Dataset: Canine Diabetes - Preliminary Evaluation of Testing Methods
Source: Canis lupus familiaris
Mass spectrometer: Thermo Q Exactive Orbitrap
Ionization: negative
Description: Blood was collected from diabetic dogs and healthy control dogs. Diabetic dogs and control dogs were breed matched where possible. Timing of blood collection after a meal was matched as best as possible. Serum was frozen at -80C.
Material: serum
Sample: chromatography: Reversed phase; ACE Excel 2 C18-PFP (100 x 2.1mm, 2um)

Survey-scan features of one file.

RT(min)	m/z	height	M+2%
2.45	282.0097	5.4e4	-
2.45	82.9538	5.3e4	-
2.45	190.0720	5.0e4	-
2.45	191.0197	4.9e4	-
2.45	208.9846	4.8e4	-
2.45	361.1067	4.4e4	-
2.45	304.0352	4.1e4	-
2.45	197.0314	4.1e4	-
2.45	209.9759	3.9e4	-
2.45	266.0625	3.8e4	-
2.45	303.0597	3.7e4	-
2.45	108.0199	3.6e4	-
2.45	264.9656	3.3e4	-
2.45	162.0771	3.2e4	-
2.45	212.9675	3.1e4	-
2.45	161.0090	3.1e4	-
2.45	127.9990	3.1e4	-
2.45	114.9843	2.9e4	-
2.45	213.0171	2.8e4	-
2.47	97.0039	7.1e4	-
2.47	144.0665	3.8e4	-
2.47	136.8628	3.2e4	-
2.47	226.9178	3.0e4	-
2.47	244.0676	2.9e4	-
2.47	214.0698	2.8e4	-
2.48	198.0747	1.2e5	-
2.48	146.0823	1.0e5	-
2.48	208.9169	6.3e4	-
2.48	183.0332	6.2e4	-
2.48	149.0090	6.1e4	-
2.48	377.1509	4.2e4	-
2.48	114.9897	2.8e4	-
2.49	144.0302	2.3e5	-
2.49	221.9406	2.0e5	-
2.49	88.9666	1.7e5	-
2.49	215.0327	1.4e5	31
2.49	265.9887	6.1e4	-
2.49	145.0506	6.0e4	-
2.49	255.9600	3.9e4	-
2.49	547.3290	3.4e4	-
2.49	277.0202	3.0e4	-
2.49	116.0352	2.8e4	-
2.49	126.8811	2.8e4	-
2.50	129.0194	1.8e5	-
2.50	279.0356	7.7e4	-
2.50	170.8708	5.1e4	-
2.50	174.0171	5.1e4	-
2.50	160.0615	4.2e4	-
2.50	147.0664	3.1e4	-
2.50	172.8678	3.0e4	-
2.50	344.0050	2.9e4	-
2.52	129.0558	2.1e5	-
2.52	175.0246	6.1e4	-
2.52	148.9440	5.8e4	-
2.53	103.0146	8.5e4	-
2.53	274.0019	7.4e4	-
2.53	290.0466	3.1e4	-
2.53	119.9469	3.0e4	-
2.54	173.0091	1.2e5	-
2.54	88.8991	1.0e5	-
2.54	197.0222	5.5e4	-
2.54	73.0289	4.7e4	-
2.54	235.0082	3.1e4	-
2.54	194.0490	2.9e4	-
2.56	164.0578	8.9e4	-
2.57	89.0750	9.0e4	-
2.57	131.0713	4.2e4	-
2.58	234.0159	5.3e4	-
2.58	230.9967	3.1e4	-
2.61	155.0826	2.3e5	-
2.61	128.0718	2.2e5	-
2.61	344.8797	5.8e4	-
2.61	344.9898	2.9e4	-
2.62	148.9243	1.6e5	-
2.62	188.0023	1.2e5	-
2.64	150.9223	1.6e5	-
2.66	232.9027	2.6e5	-
2.70	382.1357	6.7e4	-
2.70	150.9828	2.9e4	-
2.72	292.1401	1.4e5	-
2.72	180.8996	4.9e4	-
2.72	225.0168	4.6e4	-
2.72	255.8220	4.5e4	-
2.73	202.1085	2.9e4	-
2.74	256.9007	3.2e4	-
2.78	222.0440	5.8e4	-
2.78	172.0615	2.9e4	-
2.81	243.0620	2.3e5	-
2.81	289.0677	1.7e5	-
2.81	333.0575	1.4e5	-
2.81	279.0386	7.0e4	-
2.81	111.0199	2.9e4	-
2.82	197.8079	3.8e4	-
2.82	231.9314	3.2e4	-
2.82	310.9316	2.8e4	-
2.83	258.9152	2.9e4	-
2.85	167.0461	2.3e5	-
2.85	128.9596	3.0e4	-
2.86	188.9129	2.1e5	-
2.88	190.9284	2.5e5	-
2.89	137.0356	3.9e5	-
2.89	256.0937	2.9e5	-
2.89	292.0706	6.1e4	-
2.90	302.0992	4.3e5	-
2.90	227.0785	1.3e5	-
2.90	392.0947	5.2e4	-
2.90	375.0676	4.3e4	-
2.90	263.0551	3.8e4	-
2.90	183.0409	2.8e4	-
2.92	116.0717	7.4e4	-
2.92	160.0436	6.6e4	-
2.92	317.0736	4.2e4	-
2.92	299.9176	3.4e4	-
2.93	147.0663	6.4e4	-
2.96	189.0880	4.1e4	-
2.96	170.8332	3.0e4	-
2.98	229.0330	3.4e4	-
3.00	292.1401	2.8e5	-
3.00	382.1355	1.3e5	-
3.00	130.0872	7.0e4	-
3.00	273.0227	5.9e4	-
3.00	251.0407	4.1e4	-
3.00	360.1275	3.2e4	-
3.00	99.0449	2.8e4	-
3.01	202.1085	6.5e4	-
3.02	235.0223	5.9e4	-
3.02	170.9423	3.5e4	-
3.02	279.0120	2.9e4	-
3.04	89.0752	1.2e5	-
3.05	89.0096	2.2e5	-
3.05	183.0273	5.8e4	-
3.05	172.0073	5.5e4	-
3.06	88.8988	1.2e5	-
3.08	233.1029	4.5e5	2
3.08	145.0506	7.3e4	-
3.08	176.9616	6.2e4	-
3.08	147.0663	5.5e4	-
3.09	117.0557	1.8e5	-
3.09	205.0716	3.1e4	-
3.09	219.9493	3.0e4	-
3.10	186.9648	2.0e5	-
3.10	116.0717	1.1e5	-
3.10	143.0462	5.0e4	-
3.10	206.9725	4.3e4	-
3.12	88.9014	5.7e4	-
3.14	172.0615	6.0e4	-
3.14	257.8191	4.0e4	-
3.14	203.9831	3.4e4	-
3.16	102.9486	3.0e4	-
3.17	265.0927	1.6e5	-
3.19	136.9097	2.8e4	-
3.20	197.0314	2.0e5	-
3.20	167.0209	9.4e4	-
3.20	287.0266	3.8e4	-
3.23	530.8799	3.8e4	-
3.25	89.0109	1.9e5	-
3.25	246.9450	4.4e4	-
3.26	304.9145	4.6e4	-
3.28	146.9386	1.8e5	-
3.29	256.9009	2.9e4	-
3.31	237.0913	5.5e4	-
3.31	144.9450	3.3e4	-
3.32	308.9151	3.1e4	-
3.35	215.0328	4.7e4	-
3.35	118.9923	4.1e4	-
3.36	97.0039	5.7e4	-
3.36	119.9469	4.7e4	-
3.36	120.0019	3.6e4	-
3.36	360.0319	3.6e4	-
3.36	209.9757	3.4e4	-
3.36	279.0721	3.0e4	-
3.37	147.0663	3.2e5	-
3.37	242.0669	3.0e5	-
3.37	132.9950	2.6e5	-
3.37	117.9863	2.4e5	-
3.37	310.0244	2.4e5	-
3.37	100.9879	2.2e5	-
3.37	316.0414	1.2e5	-
3.37	354.0141	1.0e5	-
3.37	118.9873	8.4e4	-
3.37	325.9971	8.0e4	-
3.37	198.0772	6.3e4	-
3.37	378.0117	6.2e4	-
3.37	144.9779	5.8e4	-
3.37	254.0740	4.0e4	-
3.37	398.0035	3.7e4	-
3.37	332.0618	3.5e4	-
3.37	299.9958	3.4e4	-
3.37	300.0251	3.4e4	-
3.37	334.0047	3.3e4	-
3.37	236.0563	3.2e4	-
3.37	258.0616	3.0e4	-
3.37	265.0444	2.9e4	-
3.37	226.0721	2.9e4	-
3.39	186.0865	1.6e5	-
3.39	210.9721	1.6e5	-
3.39	238.0251	1.5e5	-
3.39	224.0565	9.2e4	-
3.39	196.0615	8.0e4	-
3.39	292.0439	7.5e4	-
3.39	131.9986	7.3e4	-
3.39	445.0926	7.0e4	-
3.39	389.1425	6.7e4	-
3.39	288.9497	6.5e4	-
3.39	135.0300	6.2e4	-
3.39	240.0222	5.8e4	-
3.39	119.0502	5.2e4	-
3.39	323.9811	4.6e4	-
3.39	82.9538	4.2e4	-
3.39	296.0579	4.1e4	-
3.39	175.0246	4.0e4	-
3.39	212.9675	3.9e4	-
3.39	451.1105	3.9e4	-
3.39	286.0567	3.4e4	-
3.39	384.0034	2.9e4	-
3.39	221.0301	2.8e4	-
3.39	191.0197	2.8e4	-
3.39	314.0266	2.8e4	-
3.40	151.0399	3.4e4	-
3.40	231.8946	3.4e4	-
3.40	137.0244	3.0e4	-
3.40	116.0352	2.9e4	-
3.40	189.0404	2.9e4	-
3.41	89.0754	1.1e5	-
3.41	331.9892	2.8e4	-
3.43	266.9448	7.9e4	-
3.43	308.9304	3.4e4	-
3.43	102.9486	3.4e4	-
3.44	121.0296	1.5e5	-
3.45	89.0111	1.5e5	-
3.48	144.0665	4.4e4	-
3.48	123.0088	3.1e4	-
3.53	88.8989	5.7e4	-
3.55	197.8079	3.6e4	-
3.55	231.9554	2.8e4	-
3.56	179.0385	1.6e5	-
3.56	130.0509	5.9e4	-
3.57	89.0752	6.9e4	-
3.59	88.9655	2.3e5	-
3.59	340.9371	3.2e4	-
3.60	231.9315	2.9e4	-
3.61	263.0228	8.2e4	-
3.64	129.0194	1.3e5	-
3.64	144.9229	7.4e4	-
3.64	180.0595	2.8e4	-
3.65	204.9797	1.7e5	-
3.65	312.8953	4.1e4	-
3.68	145.0506	2.3e5	-
3.68	127.0400	4.6e4	-
3.70	195.8110	2.9e4	-
3.73	89.0752	7.0e4	-
3.76	162.0594	1.4e5	-
3.76	150.9628	9.7e4	-
3.76	328.9075	4.5e4	-
3.76	244.9287	3.2e4	-
3.76	230.0468	3.0e4	-
3.78	222.9470	9.0e4	-
3.78	126.9051	4.8e4	-
3.78	250.0389	4.3e4	-
3.78	114.0561	3.7e4	-
3.80	170.8332	2.8e4	-
3.82	142.0510	1.2e5	-
3.83	219.0774	1.4e5	-
3.83	176.9359	7.4e4	-
3.83	286.9333	4.1e4	-
3.84	202.1197	1.7e5	-
3.90	195.8109	2.9e4	-
3.95	89.0097	2.3e5	-
3.98	88.9011	7.0e4	-
3.99	424.9201	6.4e4	-
4.01	92.0067	1.6e5	-
4.01	89.0769	5.7e4	-
4.02	84.9903	1.7e5	-
4.03	88.9653	2.4e5	-
4.03	202.1197	3.8e4	-
4.05	300.9634	8.0e4	-
4.05	247.0134	4.9e4	-
4.06	89.0750	1.3e5	-
4.07	88.8992	1.3e5	-
4.07	185.0430	1.3e5	-
4.07	229.0328	3.7e4	-
4.07	180.9990	3.7e4	-
4.11	187.9784	2.5e5	-
4.11	190.9821	8.0e4	-
4.11	246.9451	4.7e4	-
4.11	256.9736	4.6e4	-
4.11	79.9567	3.0e4	-
4.13	196.9206	9.4e4	-
4.17	260.0232	2.5e5	-
4.18	334.9209	1.1e5	-
4.21	310.9178	2.9e4	-
4.21	313.9460	2.8e4	-
4.22	188.0927	3.1e5	-
4.22	156.9626	4.0e4	-
4.25	418.9029	1.9e5	-
4.26	202.9414	2.2e5	-
4.29	142.0509	6.4e4	-
4.29	258.9151	2.9e4	-
4.30	88.8996	8.9e4	-
4.32	89.0766	6.1e4	-
4.34	115.0400	2.0e5	-
4.34	263.9392	3.6e4	-
4.35	128.0354	6.5e4	-
4.37	89.0752	1.1e5	-
4.38	308.9152	3.3e4	-
4.38	216.9393	3.0e4	-
4.40	198.9363	1.5e5	-
4.40	307.9289	9.9e4	-
4.43	212.9661	2.7e4	-
4.49	312.9425	3.2e5	-
4.49	172.9405	2.5e5	-
4.49	240.9278	1.3e5	-
4.49	128.9805	1.0e5	-
4.49	170.9420	3.5e4	-
4.50	146.9612	2.7e5	-
4.51	284.9175	7.0e4	-
4.58	374.9125	5.7e4	-
4.60	268.9526	6.3e4	-
4.61	145.0505	3.3e4	-
4.65	208.9468	5.2e4	-
4.65	230.9757	3.6e4	-
4.68	136.9323	4.1e4	-
4.69	131.0350	3.0e5	-
4.69	163.0612	2.8e4	-
4.73	160.8420	3.0e5	-
4.73	278.9799	8.3e4	-
4.73	257.8190	5.8e4	-
4.74	195.8109	6.2e4	-
4.74	197.8079	6.0e4	-
4.74	105.0190	3.7e4	-
4.76	164.8360	9.1e4	-
4.76	197.0221	3.2e4	-
4.77	100.9879	1.8e5	-
4.77	404.0809	1.0e5	-
4.77	232.0825	8.4e4	-
4.77	316.1010	5.4e4	-
4.77	510.0413	5.2e4	-
4.77	378.0716	3.9e4	-
4.77	320.1095	3.6e4	-
4.78	188.0927	1.2e5	-
4.78	292.1038	8.8e4	-
4.78	248.1136	8.5e4	-
4.78	410.0938	7.1e4	-
4.79	144.1030	1.2e5	-
4.79	230.1145	7.2e4	-
4.79	127.0011	3.1e4	-
4.79	204.1240	3.1e4	-
4.79	585.2142	2.8e4	-
4.81	360.0911	5.2e4	-
4.81	199.8050	3.3e4	-
4.81	92.0836	2.9e4	-
4.81	114.9843	2.9e4	-
4.82	210.9722	4.6e4	-
4.82	131.9986	2.9e4	-
4.84	170.9743	3.2e4	-
4.86	232.9745	2.4e5	-
4.88	231.9781	7.1e4	-
4.88	170.8333	3.7e4	-
4.89	162.8391	2.9e5	-
4.90	185.0432	5.0e4	-
4.90	203.9831	4.8e4	-
4.90	115.0036	2.9e4	-
4.92	152.9585	3.5e4	-
4.93	255.8221	5.7e4	-
4.95	298.9167	2.5e5	7
4.96	144.0666	5.1e4	-
4.96	232.0284	3.0e4	-
5.00	89.0748	1.3e5	-
5.00	88.8989	1.1e5	-
5.00	530.8800	4.1e4	-
5.00	229.9634	2.9e4	-
5.01	184.9702	3.6e4	-
5.02	88.9012	1.0e5	-
5.05	219.9493	2.8e4	-
5.06	330.9234	4.3e4	-
5.07	240.9105	8.2e4	-
5.07	256.9009	2.9e4	-
5.10	228.9600	3.8e5	-
5.10	446.8993	2.8e4	-
5.13	203.0561	8.7e4	-
5.13	256.9551	5.9e4	-
5.14	238.8916	3.2e4	-
5.18	254.8845	3.2e4	-
5.20	157.9787	3.2e4	-
5.21	89.0097	2.4e5	-
5.22	134.9938	2.6e5	-
5.22	89.0109	1.9e5	-
5.36	352.9309	4.7e4	-
5.36	162.9884	4.3e4	-
5.37	235.0822	1.9e5	-
5.37	246.9704	5.4e4	-
5.40	290.9333	2.8e4	-
5.41	440.8853	2.8e4	-
5.42	224.9627	6.6e4	-
5.44	290.9482	4.9e4	-
5.44	153.0229	4.5e4	-
5.45	89.0751	1.2e5	-
5.45	88.8991	9.4e4	-
5.46	202.9694	6.5e4	-
5.49	88.9658	2.1e5	-
